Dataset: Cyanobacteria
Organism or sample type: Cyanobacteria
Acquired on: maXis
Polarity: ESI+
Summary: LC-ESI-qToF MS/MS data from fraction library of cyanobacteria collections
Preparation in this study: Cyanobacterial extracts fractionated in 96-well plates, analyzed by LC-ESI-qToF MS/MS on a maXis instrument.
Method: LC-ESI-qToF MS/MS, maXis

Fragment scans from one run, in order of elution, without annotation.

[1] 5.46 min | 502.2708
100.113 77
137.062 59
195.030 72
203.894 73
207.011 59
208.150 73
222.156 80
250.116 78
304.124 66
306.249 75
316.198 84
324.239 73
325.976 87
326.950 70
334.223 59
335.217 100
340.715 73
346.240 56
350.266 62
363.074 56
383.173 67
384.210 56
397.182 59
422.210 72
438.926 53
444.018 56
447.190 73
447.261 58
454.067 56
460.275 58
475.214 55
477.147 55
482.334 64
492.801 81
499.361 72
500.264 66

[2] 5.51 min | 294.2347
107.047 4
109.099 4
120.995 4
149.023 13
152.053 6
155.086 4
160.133 22
161.063 4
162.062 4
164.141 4
167.146 4
168.041 4
174.094 4
183.173 4
196.955 5
219.091 4
220.130 4
226.958 4
227.018 4
228.117 4
229.987 4
232.026 4
232.963 4
241.116 4
249.179 4
251.201 7
270.957 4
272.209 5
273.216 5
273.251 5
275.189 4
278.221 4
280.223 4
287.121 5
292.197 6
294.239 100

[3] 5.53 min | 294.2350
129.093 16
139.109 14
142.125 14
149.022 27
155.180 18
160.134 100
161.140 18
162.973 15
163.113 16
167.107 22
169.158 14
175.148 16
187.143 17
191.015 18
193.194 14
201.890 13
205.189 14
209.240 20
211.124 13
217.137 16
229.990 18
232.029 15
232.921 13
244.082 14
247.211 18
250.114 13
251.205 21
254.228 14
254.819 14
257.248 64
274.219 16
275.199 22
285.259 14
291.200 41
292.157 14
292.196 28

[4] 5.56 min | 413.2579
111.118 55
127.074 68
135.119 55
143.078 59
193.131 81
209.190 72
211.132 69
222.142 55
233.221 67
237.226 79
238.970 71
258.024 56
281.150 69
299.278 54
301.137 58
310.181 72
323.226 97
325.164 55
327.948 59
331.134 58
332.991 56
338.222 56
342.039 55
342.242 64
352.283 100
370.212 62
370.307 54
372.167 62
373.166 56
373.208 60
395.250 54
396.422 54
410.273 62
411.222 83
411.301 63
411.347 92

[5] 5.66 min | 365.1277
151.144 68
179.073 55
185.126 68
190.799 68
191.112 62
219.201 59
221.926 48
226.951 72
241.107 60
251.097 49
255.061 54
280.224 49
301.210 59
302.213 56
304.237 54
305.258 61
309.245 73
322.065 52
322.266 57
324.258 65
326.124 49
328.201 55
328.273 50
331.110 59
331.189 51
341.923 49
342.677 66
344.208 51
344.707 52
345.180 49
346.260 52
349.212 49
350.263 52
362.248 60
362.696 70
363.167 100

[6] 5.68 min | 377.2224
132.079 42
132.990 33
153.090 35
170.045 47
177.023 32
189.051 42
190.051 34
197.998 44
205.001 43
211.897 31
212.024 44
213.089 100
223.110 36
227.105 40
256.238 34
265.242 35
267.157 33
277.094 41
293.189 35
293.221 36
305.209 40
315.191 34
321.244 35
333.155 35
337.119 40
338.212 48
344.056 33
354.245 36
375.248 85

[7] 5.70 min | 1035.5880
77.023 82
93.943 66
152.878 71
165.109 86
288.928 71
307.177 62
349.244 71
437.165 80
473.226 66
487.330 62
537.296 70
553.193 64
587.422 64
602.352 77
634.743 79
700.442 64
731.743 100
748.417 71
782.018 70
788.482 84
850.928 66
851.300 71
879.488 70
879.718 79
903.427 68
908.932 77
950.551 68
972.016 84
980.149 77
992.724 64
1002.095 68
1015.851 89
1016.663 68
1021.574 79
1032.364 75
1033.893 64

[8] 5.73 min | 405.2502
111.043 27
111.083 34
124.089 34
128.048 31
140.106 38
155.067 35
217.187 34
233.086 38
251.126 32
254.746 33
254.870 38
283.267 59
286.071 34
309.340 32
314.672 47
325.205 40
327.189 34
342.236 31
344.016 31
347.168 37
347.220 30
351.185 31
357.183 29
360.661 35
361.266 38
365.024 33
373.702 34
376.279 32
385.149 34
387.151 30
388.285 39
402.359 100
402.892 32
403.167 31
403.220 29
403.359 31

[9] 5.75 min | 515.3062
107.080 10
107.964 10
119.038 15
165.071 13
177.132 12
179.178 11
184.083 11
203.052 12
230.943 11
233.128 11
275.111 12
280.038 12
315.188 10
323.233 11
339.176 14
343.117 11
352.193 11
355.160 13
373.660 13
375.239 13
382.167 16
400.770 12
408.766 11
415.115 10
417.336 10
422.757 11
441.274 17
453.286 14
462.351 11
475.269 14
476.154 10
489.262 12
498.226 11
505.099 10
512.423 16
513.302 100

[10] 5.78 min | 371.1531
107.043 37
142.073 37
167.149 41
173.103 36
175.151 39
191.103 35
197.157 39
199.137 33
201.043 41
205.923 33
222.187 39
227.205 35
252.127 34
255.163 36
291.193 36
293.209 100
305.199 35
310.332 42
313.914 34
325.324 35
328.158 37
329.236 53
335.304 38
337.305 67
340.181 40
341.233 37
341.261 38
346.215 65
354.342 68
355.321 64
368.275 34
368.425 87
369.237 68
369.251 54
369.263 35
369.382 52

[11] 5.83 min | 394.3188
111.079 45
117.094 51
126.954 46
134.993 43
149.019 100
150.021 53
167.043 57
177.952 43
178.973 50
183.101 45
205.101 47
223.111 50
231.097 53
265.174 45
280.991 48
289.213 48
314.270 64
314.920 46
317.210 60
321.230 44
324.147 45
327.193 48
329.239 73
331.190 42
333.065 46
335.175 41
347.169 41
351.192 45
361.841 51
363.099 49
364.180 57
364.731 48
379.173 45
380.709 48
392.223 42
392.310 80

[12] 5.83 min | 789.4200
170.110 67
183.064 64
261.213 65
275.117 62
284.992 59
295.228 57
302.203 59
317.220 71
331.226 56
340.181 87
342.973 67
365.195 67
371.171 51
389.182 56
396.285 56
401.284 100
410.917 76
430.199 62
456.154 65
515.339 73
527.942 67
566.316 75
592.789 76
609.284 59
615.344 76
651.042 60
676.762 59
757.415 48
759.018 76
759.425 56
760.445 78
772.428 56
785.664 59
786.205 78
787.493 44

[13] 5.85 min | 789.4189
160.055 34
183.066 58
218.936 36
294.930 35
314.948 32
339.165 33
340.196 35
341.158 33
371.171 100
372.180 35
389.154 34
395.097 55
437.190 40
449.252 32
498.185 41
502.200 45
509.280 35
514.426 34
536.278 44
567.316 39
585.124 33
585.341 32
589.252 33
596.137 34
597.741 40
609.299 33
615.348 32
657.456 41
684.367 37
711.611 39
719.351 38
732.439 35
759.421 36
760.411 36
761.420 37
771.438 50

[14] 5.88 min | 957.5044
173.085 52
226.949 43
229.162 41
323.199 39
332.198 42
335.197 38
357.938 41
369.162 42
371.159 44
399.095 40
421.151 54
422.230 45
431.204 51
455.174 42
465.228 46
527.916 38
531.277 40
565.269 64
565.314 44
570.113 44
585.318 44
600.627 42
607.778 47
687.094 49
754.383 40
760.424 39
790.448 44
804.119 57
835.429 100
884.604 39
895.535 48
937.537 54
939.534 53
940.522 60
953.448 48
955.440 40

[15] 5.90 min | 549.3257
124.045 25
171.119 21
188.099 30
219.134 22
270.248 19
277.152 25
281.192 20
285.123 19
318.839 22
319.191 40
337.202 40
345.022 21
346.881 25
376.254 20
388.198 24
394.750 26
398.746 27
403.248 92
403.409 20
421.264 37
433.255 23
442.748 25
446.163 21
448.242 21
487.339 100
492.253 21
506.931 21
514.284 25
531.323 19
534.774 20
546.272 30
547.227 23
547.328 40
547.398 31

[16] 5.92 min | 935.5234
100.111 10
110.035 12
152.107 8
180.105 18
182.104 10
226.954 8
228.159 42
239.929 11
283.194 9
294.948 10
297.215 89
298.221 34
301.108 10
325.210 51
326.222 9
331.208 9
359.199 20
399.191 10
405.261 8
422.270 10
452.264 10
453.375 8
458.301 18
459.298 12
486.295 100
487.296 22
518.878 9
533.320 12
549.339 10
549.396 10
611.375 15
717.342 10
776.078 8
852.837 9
903.933 9
933.422 9

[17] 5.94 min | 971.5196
149.094 73
188.022 92
223.132 62
224.165 76
343.169 57
361.054 68
369.104 60
414.127 56
435.291 65
437.212 67
448.869 71
533.173 67
561.266 64
612.655 59
616.196 70
658.442 56
663.338 56
676.519 59
760.309 56
770.428 65
776.860 59
808.063 71
814.752 60
824.471 65
847.388 46
850.427 57
851.448 56
853.410 54
855.728 64
869.710 64
899.194 68
953.532 100

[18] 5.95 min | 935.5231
125.120 7
146.120 7
148.000 7
149.111 7
152.105 8
170.120 7
180.104 42
198.113 11
199.115 7
200.108 7
226.952 8
228.164 25
257.084 9
257.132 8
288.179 7
294.938 7
297.217 100
298.221 21
307.200 12
325.209 51
326.218 8
328.159 8
359.192 20
360.200 7
408.996 8
446.285 7
450.064 7
458.298 12
459.305 8
460.311 10
486.297 84
487.299 52
577.350 8
856.124 8
858.502 7
875.124 7

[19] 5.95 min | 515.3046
145.099 72
165.089 62
169.097 62
186.038 61
188.104 54
226.953 46
269.715 53
274.132 63
286.142 46
327.802 58
338.203 65
378.229 46
427.266 75
434.279 53
436.784 54
445.201 50
453.308 70
466.104 54
469.198 59
476.781 54
513.309 70
513.357 100
513.471 53

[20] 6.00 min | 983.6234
135.079 77
157.103 79
210.100 66
226.958 79
319.223 75
329.245 68
344.257 66
367.176 100
371.164 68
372.162 84
406.954 77
413.277 98
437.175 66
482.189 79
512.907 66
530.402 89
568.142 64
579.689 93
583.312 64
585.131 70
597.266 66
635.428 73
679.360 84
699.271 75
740.298 71
846.868 71
847.099 75
850.990 64
856.579 89
875.253 96
913.815 68
915.729 71
916.090 71
943.592 66
978.621 80
981.213 88

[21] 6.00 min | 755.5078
135.002 70
157.083 92
185.935 59
215.175 75
268.073 69
276.139 61
282.157 77
282.987 64
313.288 70
319.237 66
341.100 77
342.185 64
359.200 58
391.215 58
413.271 77
429.045 69
439.129 92
468.776 88
493.233 66
495.184 61
518.018 64
518.307 81
563.758 75
575.270 63
596.775 72
599.949 100
621.315 63
626.749 59
655.270 61
664.549 77
681.431 66
690.850 61
735.592 70
744.332 91
752.417 83
753.482 69

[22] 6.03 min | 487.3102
123.078 37
135.055 37
150.065 35
172.013 41
173.025 35
173.080 50
194.057 34
202.012 36
248.064 37
273.190 47
275.105 50
291.119 45
304.974 38
314.797 43
330.152 31
331.937 35
341.203 33
347.169 33
359.196 46
365.162 40
372.115 32
381.079 31
383.226 37
384.166 32
385.149 37
386.690 35
388.763 51
403.208 35
420.179 37
426.217 33
464.305 32
484.262 49
485.214 46
485.292 36
485.353 36
485.794 100

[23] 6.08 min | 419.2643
121.062 27
127.030 19
161.064 30
168.108 32
171.059 23
172.073 18
182.986 27
211.142 23
214.968 22
226.121 24
227.200 23
228.205 21
252.086 18
252.133 20
257.138 18
276.265 20
285.100 21
293.137 19
293.173 22
337.193 23
339.196 41
343.943 19
347.166 19
360.223 27
362.273 25
382.895 18
384.763 25
390.310 22
401.317 19
417.263 100
417.337 18

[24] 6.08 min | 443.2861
95.050 36
135.083 37
137.145 46
150.087 27
165.107 47
167.108 31
210.125 30
215.146 39
219.072 30
228.205 27
252.058 27
253.139 33
258.055 27
262.115 29
291.227 33
293.119 27
298.173 27
299.329 31
303.121 32
315.186 30
316.190 30
317.189 31
328.105 32
335.135 27
345.144 27
365.131 34
385.173 28
401.185 27
410.248 45
426.427 29
435.230 27
441.264 100
441.318 28
441.769 38

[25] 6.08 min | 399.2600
119.088 43
122.067 37
161.056 72
194.157 39
231.122 57
240.151 70
253.203 45
266.164 51
271.076 37
271.156 38
313.231 41
321.244 34
340.193 50
357.151 41
373.172 38
383.343 41
396.198 35
397.219 100
397.739 38

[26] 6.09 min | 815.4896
117.066 59
158.023 72
175.147 57
211.151 89
215.096 61
243.143 61
262.921 57
295.211 95
301.101 66
301.136 57
337.215 57
339.186 95
347.077 80
372.169 62
385.177 66
428.159 59
433.156 79
437.196 67
465.013 61
478.298 75
500.681 67
531.305 89
560.192 80
586.503 70
653.514 70
700.382 69
737.399 59
770.572 64
782.005 59
796.429 61
811.544 69
812.561 80
812.828 100
813.412 61

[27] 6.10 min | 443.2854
158.992 34
177.106 32
186.076 30
193.038 30
202.021 45
218.113 33
227.127 35
239.929 31
247.219 33
256.182 33
267.068 30
267.188 41
283.171 35
291.235 30
292.135 32
311.111 30
331.231 37
349.297 30
358.891 34
363.244 33
366.159 37
368.195 36
376.104 32
381.312 34
390.440 30
394.355 32
412.347 34
413.014 34
418.220 32
425.315 38
427.402 30
428.316 38
440.414 36
440.782 31
441.209 30
441.263 100

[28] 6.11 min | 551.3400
148.116 23
155.075 25
180.064 27
183.102 29
186.049 25
191.113 21
238.114 30
252.111 30
256.061 25
291.184 22
297.232 21
301.136 30
319.189 24
330.916 21
332.249 21
332.953 22
335.187 20
364.155 22
388.241 20
398.897 22
401.273 21
403.248 49
420.180 22
421.267 23
425.214 25
466.263 22
478.216 29
494.569 26
505.252 25
519.436 24
522.251 21
525.299 26
530.897 22
532.131 23
548.348 23
549.340 100

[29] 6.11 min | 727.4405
137.019 46
148.048 56
158.962 48
176.958 44
255.192 47
257.145 45
262.195 47
275.088 42
279.007 44
310.238 55
329.238 41
335.128 51
336.204 56
341.233 45
372.173 58
375.263 49
413.079 44
421.180 53
422.774 47
438.895 48
445.381 44
461.193 53
496.287 44
553.449 54
591.067 51
591.236 47
624.241 41
638.472 44
646.088 41
680.382 45
686.438 46
692.274 51
721.372 58
723.597 100
724.497 45
725.505 52

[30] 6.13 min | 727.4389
158.962 63
171.062 58
183.115 68
210.048 68
221.139 95
253.073 69
298.238 68
308.253 54
327.183 58
336.127 57
343.120 86
355.195 55
378.787 55
379.217 63
389.128 69
410.239 100
413.245 60
427.168 66
438.241 83
441.100 63
447.231 58
465.155 55
478.212 75
493.189 78
517.235 75
570.270 71
575.218 55
601.305 62
612.296 57
622.274 54
641.344 48
662.991 54
689.303 54
707.478 58
723.416 62
723.521 57

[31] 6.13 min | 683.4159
120.000 68
221.139 70
223.147 100
282.127 65
294.129 97
310.266 79
313.045 61
318.168 67
335.187 63
343.903 72
375.244 88
397.285 84
403.253 88
403.313 63
406.240 67
408.260 93
411.257 63
436.227 81
446.230 70
457.312 70
480.268 63
493.317 70
511.296 75
597.333 65
598.795 67
612.311 86
616.341 68
620.389 68
661.900 72
667.205 81
674.043 61
679.246 63
680.471 60
681.483 77

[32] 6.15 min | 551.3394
101.006 55
127.037 100
140.071 74
150.133 60
156.085 66
176.038 55
199.103 57
205.008 48
218.060 72
221.074 48
228.124 48
231.206 54
243.130 59
255.100 52
265.162 57
285.002 62
293.978 69
295.167 49
301.144 50
313.266 54
315.157 67
321.142 60
349.134 48
376.856 46
383.238 46
387.689 55
399.191 57
425.237 49
441.170 61
453.225 76
459.076 49
469.168 49
490.281 51
524.205 51
545.513 72
546.974 74

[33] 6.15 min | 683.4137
101.112 86
161.024 60
188.101 71
188.888 66
199.056 69
218.128 100
225.042 76
249.140 71
257.145 64
258.100 78
258.957 81
263.118 72
282.160 62
287.119 69
290.135 69
300.197 64
356.103 64
373.249 81
390.232 86
407.267 85
407.311 64
413.888 95
415.286 86
439.308 83
446.049 76
450.060 60
451.206 53
543.224 60
562.361 62
597.334 72
635.303 66
645.081 74
665.201 60
675.242 97
681.400 83
681.558 53

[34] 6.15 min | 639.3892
139.060 71
161.089 70
162.053 60
186.084 76
199.093 86
232.091 100
273.125 57
279.057 71
287.157 87
301.208 83
310.311 65
311.315 76
312.327 92
334.185 59
350.023 60
359.159 79
359.212 62
362.239 70
387.117 70
389.171 71
419.280 59
430.225 57
436.846 59
462.198 65
482.368 59
507.339 62
529.293 73
535.133 64
537.257 78
553.297 71
557.360 60
585.299 71
597.962 64
622.358 59
635.819 59
637.115 57

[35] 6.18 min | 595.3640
142.057 37
171.067 37
171.112 32
173.080 27
175.036 32
194.076 26
210.192 35
277.072 33
291.126 24
295.222 39
301.140 50
305.165 31
307.171 31
314.176 32
317.113 100
317.199 28
318.114 41
318.133 57
319.117 82
319.148 37
319.226 55
320.255 28
321.206 24
358.085 25
383.324 31
389.242 43
406.168 27
450.735 34
471.239 25
474.329 28
508.114 28
509.269 34
510.276 29
552.297 27
591.890 30
592.451 41

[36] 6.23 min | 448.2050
123.081 6
123.114 7
142.062 6
163.147 9
165.090 8
171.125 8
173.078 9
177.059 7
177.130 7
193.110 8
205.125 9
257.158 8
266.045 9
283.168 8
314.254 8
340.895 7
341.240 7
359.209 8
368.226 7
374.264 22
375.263 7
408.329 9
410.243 100
411.242 18
412.243 47
413.251 9
413.282 7
415.251 8
415.279 9
416.265 8
417.281 7
423.196 7
437.197 10
446.273 7
446.302 7
446.412 7

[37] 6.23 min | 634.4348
79.010 44
147.077 42
158.968 59
201.061 39
209.040 50
209.120 50
226.957 46
247.208 37
248.203 49
281.262 46
289.140 45
291.241 100
309.201 51
327.227 40
355.278 37
371.157 39
375.198 42
379.221 44
411.189 48
413.258 49
428.300 51
463.273 39
467.373 43
476.334 46
510.806 43
534.503 51
571.335 53
575.400 42
587.305 41
588.835 41
605.231 56
617.425 90
618.413 44
618.472 44
631.992 51
632.273 40

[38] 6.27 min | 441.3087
91.063 6
93.072 5
114.927 5
121.064 22
132.989 6
133.086 21
134.088 6
135.090 6
148.989 5
165.093 19
166.094 6
177.113 14
209.119 11
213.128 5
215.114 5
227.126 5
247.208 5
260.118 5
271.157 9
272.155 5
291.231 17
311.252 5
315.179 100
316.186 16
318.189 6
335.256 6
336.273 5
343.652 5
353.839 5
379.159 9
393.237 6
398.297 5
401.247 6
417.199 7
439.154 5
439.267 6

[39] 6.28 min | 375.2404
110.977 46
135.005 52
155.065 54
162.127 47
168.849 41
189.041 51
204.177 39
205.099 47
214.910 39
268.034 45
274.079 47
283.178 38
294.870 38
299.064 55
309.992 39
331.919 38
348.253 43
360.295 58
368.780 49
372.258 43
372.354 42
373.107 100
373.153 41
373.218 46
373.265 39

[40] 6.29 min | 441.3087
91.057 4
121.064 9
122.008 4
133.085 6
158.970 3
161.069 4
163.113 5
165.090 12
178.113 3
209.118 11
210.117 5
221.151 3
242.136 4
244.874 4
245.155 3
247.202 6
248.205 3
253.140 4
271.161 4
273.217 8
275.270 3
291.229 17
292.233 3
315.180 100
316.184 17
317.089 4
317.184 4
325.712 4
326.205 4
335.260 3
336.193 4
336.277 4
338.998 4
415.254 4
421.233 3
421.319 3
